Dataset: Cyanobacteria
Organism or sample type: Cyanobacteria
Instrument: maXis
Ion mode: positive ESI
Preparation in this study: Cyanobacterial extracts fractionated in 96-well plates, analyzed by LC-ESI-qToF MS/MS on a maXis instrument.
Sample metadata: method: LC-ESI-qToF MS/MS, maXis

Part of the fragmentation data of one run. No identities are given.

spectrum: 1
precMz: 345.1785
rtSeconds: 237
mz_array: [107.083,129.106,145.100,163.110,193.085,265.167,266.207,267.210,297.180,303.721,307.160,321.082,325.260,343.223]
intensity_array: [8,6,10,8,5,6,100,29,6,5,5,6,6,51]

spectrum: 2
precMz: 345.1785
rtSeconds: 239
mz_array: [107.083,135.076,159.117,169.095,171.132,209.024,231.175,261.149,266.207,267.222,298.071,325.210,329.292,343.223]
intensity_array: [9,8,15,9,9,9,10,8,55,11,10,13,9,100]

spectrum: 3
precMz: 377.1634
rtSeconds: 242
mz_array: [131.087,161.090,163.077,179.101,187.144,195.096,203.173,205.116,221.112,237.143,271.163,313.184,313.215,375.216]
intensity_array: [24,25,20,39,17,55,17,20,21,18,16,17,22,100]

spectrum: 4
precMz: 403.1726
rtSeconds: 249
mz_array: [119.048,145.014,145.065,189.030,209.027,247.136,251.135,275.132,295.179,327.122,400.214,401.184,401.230,401.313]
intensity_array: [6,6,5,6,6,6,6,6,8,6,9,10,100,7]

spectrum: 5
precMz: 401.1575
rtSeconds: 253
mz_array: [135.082,146.073,159.077,172.126,193.164,206.072,247.124,276.226,279.164,289.144,310.101,332.753,341.992,399.212]
intensity_array: [8,8,7,8,9,7,12,8,7,7,7,8,7,100]

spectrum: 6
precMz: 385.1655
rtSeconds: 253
mz_array: [117.074,127.037,135.070,149.134,166.931,207.067,219.094,279.114,295.063,303.154,326.791,339.663,340.092,383.105]
intensity_array: [55,51,61,51,59,54,60,58,54,100,60,52,52,53]

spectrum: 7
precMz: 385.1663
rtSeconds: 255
mz_array: [48.006,125.102,189.099,190.162,289.058,306.697,314.895,315.199,327.140,341.172,367.221,371.222,382.249,383.215]
intensity_array: [45,60,49,43,44,50,50,47,44,57,58,43,75,100]

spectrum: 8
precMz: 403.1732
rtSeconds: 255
mz_array: [155.000,159.115,218.102,245.139,260.928,288.054,299.168,305.048,345.915,352.201,372.205,383.234,400.228,401.230]
intensity_array: [11,15,13,13,12,13,19,11,15,13,15,12,12,100]

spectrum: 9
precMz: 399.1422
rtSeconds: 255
mz_array: [107.081,193.057,197.075,201.124,218.073,264.220,268.093,280.109,319.125,339.127,340.118,371.219,396.279,397.195]
intensity_array: [65,65,65,71,74,74,79,65,77,73,65,68,81,100]

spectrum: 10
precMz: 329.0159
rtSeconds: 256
mz_array: [121.099,123.114,131.082,133.098,147.116,157.099,163.074,175.071,185.133,231.138,277.177,285.280,327.189,327.230]
intensity_array: [43,28,41,36,38,32,32,28,33,62,100,31,42,44]

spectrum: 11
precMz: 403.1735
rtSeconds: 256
mz_array: [121.065,151.111,188.003,208.082,255.162,263.121,288.919,319.238,341.231,345.228,349.848,361.723,400.216,401.229]
intensity_array: [13,15,16,11,12,11,11,12,11,12,16,14,21,100]

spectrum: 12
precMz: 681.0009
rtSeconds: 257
mz_array: [173.134,203.137,269.139,282.141,350.191,351.055,352.054,353.053,354.057,369.068,371.063,452.961,521.128,678.658]
intensity_array: [11,12,12,12,16,100,20,93,12,22,38,14,12,13]

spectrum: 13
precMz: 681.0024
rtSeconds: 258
mz_array: [116.096,217.157,281.917,321.159,327.007,351.055,352.063,353.053,354.053,355.173,369.064,371.071,372.061,660.140]
intensity_array: [7,9,7,7,8,100,21,68,16,7,40,17,7,8]

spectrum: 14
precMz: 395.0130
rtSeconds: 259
mz_array: [145.100,157.099,158.104,171.112,175.108,233.152,255.132,351.055,352.064,353.053,354.055,369.064,371.062,393.201]
intensity_array: [17,24,14,14,13,33,24,73,20,100,23,19,22,23]

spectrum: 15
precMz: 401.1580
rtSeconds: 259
mz_array: [137.106,145.102,185.135,207.100,216.129,251.084,262.121,263.214,273.146,303.153,341.201,349.164,399.094,399.214]
intensity_array: [22,18,20,21,19,22,20,23,35,19,31,21,22,100]

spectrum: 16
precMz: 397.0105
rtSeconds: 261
mz_array: [137.057,157.098,176.116,215.142,216.146,233.151,255.134,297.178,335.062,337.057,353.055,371.062,395.081,395.224]
intensity_array: [7,8,8,9,7,12,18,7,8,15,12,8,100,7]

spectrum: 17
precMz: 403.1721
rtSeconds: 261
mz_array: [109.099,123.116,126.023,151.111,234.164,237.078,237.167,253.160,273.146,325.193,353.161,369.071,400.219,401.225]
intensity_array: [7,6,7,7,7,7,7,8,9,10,7,7,6,100]

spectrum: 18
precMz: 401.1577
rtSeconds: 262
mz_array: [129.059,133.068,151.074,211.147,217.116,219.211,221.124,275.198,300.974,310.030,317.169,357.201,361.083,399.215]
intensity_array: [24,21,21,31,25,19,19,20,20,20,19,23,19,100]

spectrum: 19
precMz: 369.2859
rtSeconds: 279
mz_array: [134.103,135.116,137.127,147.118,211.113,233.228,235.242,243.210,247.234,259.237,277.100,287.268,287.308,288.270]
intensity_array: [43,70,45,100,45,44,51,46,48,43,45,45,38,53]

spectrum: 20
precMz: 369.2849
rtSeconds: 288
mz_array: [109.101,123.116,147.115,161.127,177.161,184.957,186.955,189.164,215.172,243.213,257.230,259.237,367.198,367.224]
intensity_array: [31,34,100,37,37,38,89,40,32,44,30,36,31,30]

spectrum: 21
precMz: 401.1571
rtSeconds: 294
mz_array: [131.991,153.084,183.116,235.124,243.133,247.090,253.125,287.109,309.218,321.225,332.194,344.122,351.007,399.214]
intensity_array: [26,25,25,25,24,26,29,27,26,31,25,27,30,100]

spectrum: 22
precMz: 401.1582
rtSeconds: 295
mz_array: [167.065,183.108,199.111,201.158,242.104,251.027,267.923,349.283,354.126,357.186,363.211,375.183,381.311,399.213]
intensity_array: [28,24,24,22,22,28,32,24,22,63,24,22,25,100]

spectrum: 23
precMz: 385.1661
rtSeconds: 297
mz_array: [153.130,167.106,208.090,265.197,275.128,307.199,309.200,315.127,324.317,338.208,367.217,370.222,371.219,383.219]
intensity_array: [9,17,11,11,10,10,23,8,12,9,10,9,13,100]

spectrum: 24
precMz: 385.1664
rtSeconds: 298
mz_array: [159.047,191.109,204.106,275.126,298.191,301.122,327.187,327.238,345.223,357.215,367.153,368.256,369.236,383.218]
intensity_array: [12,11,11,25,11,12,11,11,14,12,11,19,13,100]

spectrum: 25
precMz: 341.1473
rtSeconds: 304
mz_array: [109.102,149.029,151.072,157.103,200.148,211.110,255.175,257.149,269.188,270.195,290.246,323.200,324.201,339.076]
intensity_array: [34,34,48,36,39,42,36,68,36,52,34,46,66,100]

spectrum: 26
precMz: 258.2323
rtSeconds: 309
mz_array: [111.113,119.083,126.014,137.095,150.842,164.077,170.986,217.095,219.100,230.141,239.154,240.266,246.099,256.262]
intensity_array: [81,90,66,76,96,72,68,72,66,82,75,73,94,100]

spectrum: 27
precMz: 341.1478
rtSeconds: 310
mz_array: [111.079,166.079,184.122,202.098,211.978,219.090,231.102,245.179,267.125,316.361,317.160,323.195,324.200,339.190]
intensity_array: [13,12,14,13,14,13,13,12,18,11,13,57,17,100]

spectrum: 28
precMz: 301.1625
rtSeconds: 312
mz_array: [117.067,119.085,129.070,133.099,135.116,145.102,149.132,159.115,173.133,224.147,241.197,265.191,283.203,299.196]
intensity_array: [36,42,62,42,52,56,41,100,66,43,44,57,70,50]

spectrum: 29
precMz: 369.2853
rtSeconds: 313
mz_array: [95.081,109.100,121.101,123.117,125.133,131.083,147.116,159.039,161.131,175.149,215.180,233.222,349.279,355.136]
intensity_array: [59,60,58,58,56,98,100,63,91,81,60,63,58,61]

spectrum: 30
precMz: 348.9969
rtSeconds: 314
mz_array: [105.070,138.060,143.084,147.082,174.097,199.141,203.137,218.990,233.155,234.161,283.201,329.251,331.223,347.255]
intensity_array: [63,67,65,62,58,59,84,60,89,100,59,91,63,97]

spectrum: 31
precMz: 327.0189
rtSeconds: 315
mz_array: [139.112,153.067,161.131,171.096,185.097,189.046,215.024,216.035,217.028,223.153,251.046,277.226,288.199,315.110]
intensity_array: [60,100,71,66,55,55,87,64,54,56,85,58,65,71]

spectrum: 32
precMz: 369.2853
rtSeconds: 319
mz_array: [111.117,121.103,133.098,147.116,149.133,161.132,162.135,189.055,258.222,259.243,273.256,279.061,287.271,367.278]
intensity_array: [44,31,40,100,43,49,51,30,30,42,34,31,76,33]

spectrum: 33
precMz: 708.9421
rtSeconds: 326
mz_array: [172.081,189.129,297.181,304.225,379.187,387.249,400.903,414.288,503.136,627.139,628.149,705.463,706.901,707.067]
intensity_array: [10,10,18,9,10,19,9,10,11,21,13,10,15,100]

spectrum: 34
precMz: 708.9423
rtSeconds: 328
mz_array: [157.099,179.108,223.148,239.148,279.168,315.195,337.181,379.189,380.185,439.204,507.101,567.121,627.141,707.066]
intensity_array: [8,7,7,12,7,7,9,15,10,8,17,9,16,100]

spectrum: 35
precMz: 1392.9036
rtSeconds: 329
mz_array: [223.149,387.248,439.200,499.225,567.111,568.138,627.139,628.136,707.066,708.074,709.066,710.066,711.069,766.552]
intensity_array: [9,13,10,18,16,14,31,18,99,31,100,36,9,9]

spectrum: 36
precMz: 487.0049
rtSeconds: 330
mz_array: [172.099,189.041,209.114,243.127,251.116,259.057,301.064,359.075,363.189,405.069,459.160,472.261,485.165,485.327]
intensity_array: [51,53,56,49,69,55,51,49,54,62,51,55,100,91]

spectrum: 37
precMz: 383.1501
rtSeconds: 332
mz_array: [160.930,163.070,167.032,194.120,206.084,227.145,229.180,230.075,257.204,274.117,288.162,306.941,338.257,348.274]
intensity_array: [55,50,52,50,61,46,48,46,50,100,47,50,64,50]

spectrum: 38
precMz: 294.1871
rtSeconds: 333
mz_array: [142.121,153.123,155.015,157.108,160.134,163.153,169.098,210.111,254.178,255.010,256.110,272.151,275.196,292.158]
intensity_array: [20,19,18,18,100,20,21,18,18,18,22,22,38,27]

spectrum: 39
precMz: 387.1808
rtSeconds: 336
mz_array: [164.070,175.117,214.020,217.148,234.128,235.137,265.191,282.125,313.171,330.261,349.180,369.168,371.220,385.232]
intensity_array: [11,11,11,11,11,13,11,10,12,13,12,14,16,100]

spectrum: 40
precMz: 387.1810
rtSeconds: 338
mz_array: [111.115,133.065,166.079,167.070,212.091,251.189,259.070,278.174,316.164,321.214,341.213,385.192,385.232,385.289]
intensity_array: [11,17,11,12,11,11,10,12,10,12,12,13,100,15]

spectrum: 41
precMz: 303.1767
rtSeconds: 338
mz_array: [119.086,131.085,145.101,149.093,159.113,183.114,189.159,201.127,201.170,205.124,207.135,233.152,267.208,285.219]
intensity_array: [58,94,89,59,72,52,79,52,65,99,52,56,67,100]

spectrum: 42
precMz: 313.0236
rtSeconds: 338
mz_array: [117.070,119.083,120.971,121.065,135.084,141.069,159.079,215.140,216.144,267.123,295.067,296.068,297.068,311.177]
intensity_array: [46,96,35,54,31,30,35,96,63,31,100,49,59,36]

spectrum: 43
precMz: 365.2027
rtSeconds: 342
mz_array: [131.090,159.123,179.174,269.227,281.189,282.138,289.190,299.148,347.256,348.260,349.257,350.269,351.925,356.426]
intensity_array: [36,39,37,37,38,39,39,38,100,96,38,64,38,40]

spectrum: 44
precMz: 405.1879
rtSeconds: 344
mz_array: [135.005,152.946,190.071,225.146,283.260,284.269,332.906,339.201,369.018,387.248,388.250,389.249,403.161,403.246]
intensity_array: [9,8,8,7,9,9,8,8,7,100,8,13,7,32]

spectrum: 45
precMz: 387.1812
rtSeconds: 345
mz_array: [163.031,175.078,201.166,241.158,261.095,267.178,272.174,282.101,294.998,328.149,342.957,353.053,383.218,385.234]
intensity_array: [10,10,10,21,10,10,11,10,10,11,11,10,23,100]

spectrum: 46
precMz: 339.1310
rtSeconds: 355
mz_array: [107.083,121.100,147.090,165.159,201.160,233.149,237.084,262.905,280.926,299.163,325.214,333.956,337.104,337.197]
intensity_array: [49,57,52,48,49,46,49,47,44,100,45,49,44,77]

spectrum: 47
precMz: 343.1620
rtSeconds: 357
mz_array: [147.119,159.117,163.115,171.122,177.129,188.025,273.028,279.032,299.210,301.234,325.211,340.197,341.207,341.270]
intensity_array: [20,30,21,22,25,23,23,24,21,24,100,25,92,48]

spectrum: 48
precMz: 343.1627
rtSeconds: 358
mz_array: [143.071,144.108,211.098,230.163,250.162,263.122,291.917,303.233,325.217,325.915,326.213,341.207,341.266,341.307]
intensity_array: [17,16,18,18,16,16,16,17,34,18,22,100,30,20]

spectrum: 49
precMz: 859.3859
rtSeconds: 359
mz_array: [126.101,130.992,145.099,158.957,165.157,245.127,247.071,270.977,325.056,487.271,569.282,810.543,855.268,856.592]
intensity_array: [98,98,91,82,79,93,80,82,79,95,88,86,100,95]

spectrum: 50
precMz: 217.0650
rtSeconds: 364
mz_array: [97.993,110.015,137.131,150.049,153.017,156.966,157.088,158.072,159.123,164.090,176.074,190.865,199.027,204.980]
intensity_array: [76,89,87,79,84,100,84,86,97,76,79,79,90,79]

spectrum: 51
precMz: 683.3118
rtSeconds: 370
mz_array: [261.153,267.128,327.216,335.124,335.211,336.132,337.130,347.267,369.255,383.277,544.087,597.326,679.376,679.473]
intensity_array: [24,24,23,100,26,43,28,30,28,23,24,26,32,34]

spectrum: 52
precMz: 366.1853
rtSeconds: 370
mz_array: [95.088,109.098,115.040,132.023,133.099,137.136,147.115,159.002,161.134,203.180,233.220,247.235,313.283,347.252]
intensity_array: [29,27,27,56,54,39,37,30,100,49,31,34,39,28]

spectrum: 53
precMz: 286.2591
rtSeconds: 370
mz_array: [134.103,135.001,135.119,173.093,175.109,178.020,181.097,205.179,227.115,239.151,256.199,269.247,271.202,284.338]
intensity_array: [81,66,87,100,70,69,64,67,76,72,64,85,96,69]

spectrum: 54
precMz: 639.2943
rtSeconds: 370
mz_array: [132.988,136.110,253.179,255.213,260.170,295.111,302.077,336.124,344.167,417.184,467.310,553.302,601.213,637.401]
intensity_array: [49,55,48,54,48,51,48,100,54,59,49,88,52,57]

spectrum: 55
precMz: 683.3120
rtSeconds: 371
mz_array: [93.069,147.116,188.071,202.053,230.114,247.137,273.143,301.148,335.071,337.152,345.231,487.166,595.310,659.543]
intensity_array: [68,76,76,70,66,72,73,72,68,100,82,70,68,69]

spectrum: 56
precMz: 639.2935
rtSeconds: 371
mz_array: [137.061,139.082,191.074,236.154,247.178,271.020,294.943,301.147,303.157,309.267,350.169,386.853,413.272,553.313]
intensity_array: [52,64,59,57,65,57,100,51,51,67,59,52,55,53]

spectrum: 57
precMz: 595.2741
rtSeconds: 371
mz_array: [133.068,155.114,163.077,170.090,181.110,193.051,250.111,271.144,327.925,343.211,456.883,587.263,593.248,593.341]
intensity_array: [76,79,62,67,61,69,68,76,58,62,58,64,58,100]

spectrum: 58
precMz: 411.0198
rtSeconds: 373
mz_array: [105.069,159.117,269.093,281.219,282.081,295.196,301.209,320.224,323.018,324.923,343.207,353.285,371.161,400.668]
intensity_array: [57,71,79,56,75,67,56,64,60,64,61,59,100,60]

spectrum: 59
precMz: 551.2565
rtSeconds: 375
mz_array: [128.046,131.975,133.104,171.114,214.115,266.973,274.144,301.141,325.178,392.024,425.102,425.203,448.112,477.138]
intensity_array: [71,74,97,77,71,86,100,91,71,86,74,86,73,81]

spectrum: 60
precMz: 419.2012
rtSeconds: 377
mz_array: [110.036,137.050,187.074,217.051,235.065,260.065,267.230,290.006,294.148,307.186,345.047,369.375,377.692,379.094]
intensity_array: [38,41,39,71,100,39,41,41,38,38,41,38,40,46]

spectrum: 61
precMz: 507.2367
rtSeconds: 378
mz_array: [158.048,244.119,246.113,301.136,322.250,351.094,381.189,421.223,465.657,479.764,500.204,503.436,505.277,505.326]
intensity_array: [51,54,54,99,44,44,48,69,45,44,45,58,46,100]

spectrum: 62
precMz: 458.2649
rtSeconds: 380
mz_array: [127.148,133.084,165.089,220.945,223.094,289.153,315.180,316.180,317.198,335.197,415.320,441.322,442.324,443.331]
intensity_array: [11,10,12,8,7,7,100,19,12,7,19,84,24,11]

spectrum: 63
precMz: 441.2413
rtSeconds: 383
mz_array: [119.087,121.063,133.085,147.080,165.091,177.111,209.114,221.134,247.198,248.220,291.226,315.179,316.179,335.257]
intensity_array: [8,16,17,11,28,9,15,9,11,9,14,100,10,12]

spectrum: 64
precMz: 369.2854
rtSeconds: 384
mz_array: [93.069,121.101,135.113,137.131,147.115,159.116,161.129,189.163,203.175,219.210,229.192,233.223,243.205,305.212]
intensity_array: [49,46,64,39,100,46,90,50,43,38,45,40,56,40]

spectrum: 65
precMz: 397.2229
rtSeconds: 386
mz_array: [91.053,133.083,135.079,145.099,147.080,165.090,183.100,207.098,209.119,263.126,271.152,272.156,291.230,331.219]
intensity_array: [13,31,17,17,18,29,17,14,22,15,100,20,15,17]

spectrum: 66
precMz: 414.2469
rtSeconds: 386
mz_array: [121.064,149.097,151.148,165.088,177.116,221.081,227.124,271.152,272.158,291.232,314.895,371.162,397.296,398.298]
intensity_array: [18,13,8,12,8,7,12,100,23,9,8,9,35,21]

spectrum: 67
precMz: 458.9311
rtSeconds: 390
mz_array: [133.084,145.103,217.160,235.223,297.084,304.076,315.179,316.189,361.254,400.985,402.998,415.175,439.295,441.319]
intensity_array: [14,17,26,15,18,14,26,24,24,38,15,16,15,100]

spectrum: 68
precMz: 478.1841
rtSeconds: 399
mz_array: [150.098,175.111,184.972,202.047,219.129,233.161,251.198,270.971,372.136,442.289,443.292,444.305,459.278,476.288]
intensity_array: [22,32,24,24,21,21,22,23,22,100,25,22,28,40]

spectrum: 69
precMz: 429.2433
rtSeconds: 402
mz_array: [91.089,158.964,161.134,215.185,226.952,269.143,275.149,295.203,349.201,387.174,389.272,426.188,427.197,427.246]
intensity_array: [55,54,72,55,100,72,60,69,56,71,67,64,65,99]

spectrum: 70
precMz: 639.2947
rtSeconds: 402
mz_array: [143.066,157.103,184.971,186.960,268.934,331.223,332.225,335.262,381.973,408.096,493.108,569.107,594.892,639.301]
intensity_array: [5,5,5,5,5,100,22,6,5,7,5,5,5,5]

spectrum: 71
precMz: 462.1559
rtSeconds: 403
mz_array: [134.093,196.179,210.896,229.119,230.078,243.113,254.139,301.903,323.061,329.884,388.228,425.335,443.311,459.309]
intensity_array: [74,55,52,50,48,60,52,50,55,60,56,76,54,100]

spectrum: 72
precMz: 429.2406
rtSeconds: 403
mz_array: [121.100,125.093,140.981,171.031,189.079,200.151,225.194,341.091,358.675,370.257,389.256,397.738,402.135,429.242]
intensity_array: [52,62,51,56,60,74,55,54,66,61,57,55,65,100]

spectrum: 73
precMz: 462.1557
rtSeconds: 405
mz_array: [115.035,150.053,188.109,189.087,215.089,217.119,258.126,259.874,377.196,386.285,417.155,446.287,460.259,460.299]
intensity_array: [76,70,75,63,83,84,71,80,68,72,70,71,100,91]

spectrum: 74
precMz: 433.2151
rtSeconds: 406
mz_array: [141.959,163.077,226.949,244.093,253.150,286.984,291.227,293.176,366.096,366.156,413.332,415.242,430.248,431.269]
intensity_array: [65,62,95,71,71,69,83,71,66,60,62,60,77,100]

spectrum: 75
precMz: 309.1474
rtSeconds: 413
mz_array: [151.850,164.149,199.038,213.083,221.148,229.123,248.007,271.242,275.031,289.241,292.257,297.684,299.165,307.252]
intensity_array: [28,34,31,30,100,45,29,31,32,31,30,38,38,56]

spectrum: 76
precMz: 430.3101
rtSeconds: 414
mz_array: [190.093,203.209,205.989,215.121,226.954,293.176,309.204,311.295,326.781,353.064,397.207,408.042,428.370,430.316]
intensity_array: [30,34,32,33,41,31,34,100,36,33,32,36,34,46]

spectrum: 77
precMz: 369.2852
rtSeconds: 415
mz_array: [109.103,135.116,147.113,161.130,179.177,189.164,205.196,243.209,259.246,273.252,279.227,287.268,309.203,310.203]
intensity_array: [20,22,43,41,25,22,20,22,20,23,21,29,100,24]

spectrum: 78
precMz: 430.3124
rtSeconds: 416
mz_array: [98.988,177.087,226.951,227.952,271.151,293.135,299.158,311.291,325.300,345.194,361.239,388.161,391.125,397.869]
intensity_array: [21,22,23,23,38,31,20,100,20,20,21,22,21,27]

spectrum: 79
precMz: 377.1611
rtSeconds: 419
mz_array: [139.077,147.075,151.072,214.911,221.110,237.900,270.139,272.141,276.074,286.109,302.122,309.201,313.692,375.249]
intensity_array: [13,15,15,13,14,16,16,18,16,13,13,32,13,100]

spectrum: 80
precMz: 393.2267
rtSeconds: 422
mz_array: [149.022,167.037,180.057,235.112,240.072,307.932,315.195,321.079,333.278,334.280,350.202,375.287,391.107,391.190]
intensity_array: [46,35,28,32,32,32,29,36,63,30,41,78,100,71]

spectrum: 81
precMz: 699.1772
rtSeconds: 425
mz_array: [133.093,171.111,339.175,362.927,373.669,492.887,516.193,534.347,617.231,649.255,650.336,667.271,668.273,695.389]
intensity_array: [46,42,41,43,40,45,58,40,48,85,46,100,57,57]

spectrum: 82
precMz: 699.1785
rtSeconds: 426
mz_array: [401.171,516.205,551.255,571.195,589.239,590.243,617.233,618.232,619.237,649.264,650.267,667.270,668.274,681.289]
intensity_array: [39,36,29,35,51,31,84,49,38,100,83,78,61,31]

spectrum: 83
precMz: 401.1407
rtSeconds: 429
mz_array: [134.998,145.106,190.099,192.181,195.139,217.196,292.148,295.124,316.301,357.243,398.337,399.205,399.316,399.377]
intensity_array: [60,67,67,60,67,59,76,62,67,62,62,100,74,63]

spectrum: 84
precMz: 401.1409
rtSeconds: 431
mz_array: [181.129,186.139,195.144,204.069,226.064,283.268,321.236,335.302,355.938,380.058,384.247,398.298,399.263,399.303]
intensity_array: [54,60,49,52,54,56,48,50,55,62,52,48,80,100]

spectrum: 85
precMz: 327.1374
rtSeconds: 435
mz_array: [131.083,133.098,141.069,163.113,201.023,208.143,211.151,265.198,281.185,283.203,286.306,297.187,308.149,325.271]
intensity_array: [47,38,47,61,42,49,48,47,66,100,63,44,43,73]

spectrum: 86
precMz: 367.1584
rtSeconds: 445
mz_array: [110.109,133.102,161.130,162.151,164.151,165.164,217.879,229.192,257.230,259.237,287.271,303.112,315.163,359.162]
intensity_array: [74,76,80,75,60,62,64,71,86,75,100,61,67,61]

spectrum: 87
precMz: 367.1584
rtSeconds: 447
mz_array: [147.119,149.134,159.120,173.135,212.164,219.212,243.209,295.135,302.717,309.212,329.069,364.298,365.328,365.389]
intensity_array: [64,100,90,62,63,66,59,67,65,63,88,69,82,63]

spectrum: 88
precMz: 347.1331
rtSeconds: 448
mz_array: [109.105,111.109,119.081,121.102,133.064,171.109,189.131,201.161,283.242,285.171,305.806,345.109,345.152,345.205]
intensity_array: [45,54,43,45,48,48,49,60,54,45,48,42,60,100]

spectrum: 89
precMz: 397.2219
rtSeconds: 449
mz_array: [104.060,133.105,149.029,149.132,157.004,203.186,237.113,239.179,260.161,270.074,323.214,335.128,341.175,391.769]
intensity_array: [48,48,47,66,52,49,62,57,67,61,67,52,100,60]

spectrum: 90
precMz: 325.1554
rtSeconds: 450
mz_array: [109.098,137.062,149.095,156.085,177.159,186.223,205.051,225.137,226.055,277.180,282.278,286.310,301.141,305.250]
intensity_array: [69,68,57,65,66,97,57,63,62,97,60,100,60,57]

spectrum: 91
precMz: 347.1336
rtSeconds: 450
mz_array: [117.972,132.088,175.107,189.162,202.135,232.148,242.148,271.122,285.184,299.203,327.249,345.068,345.163,345.216]
intensity_array: [41,44,44,39,51,43,40,38,41,37,45,45,100,40]
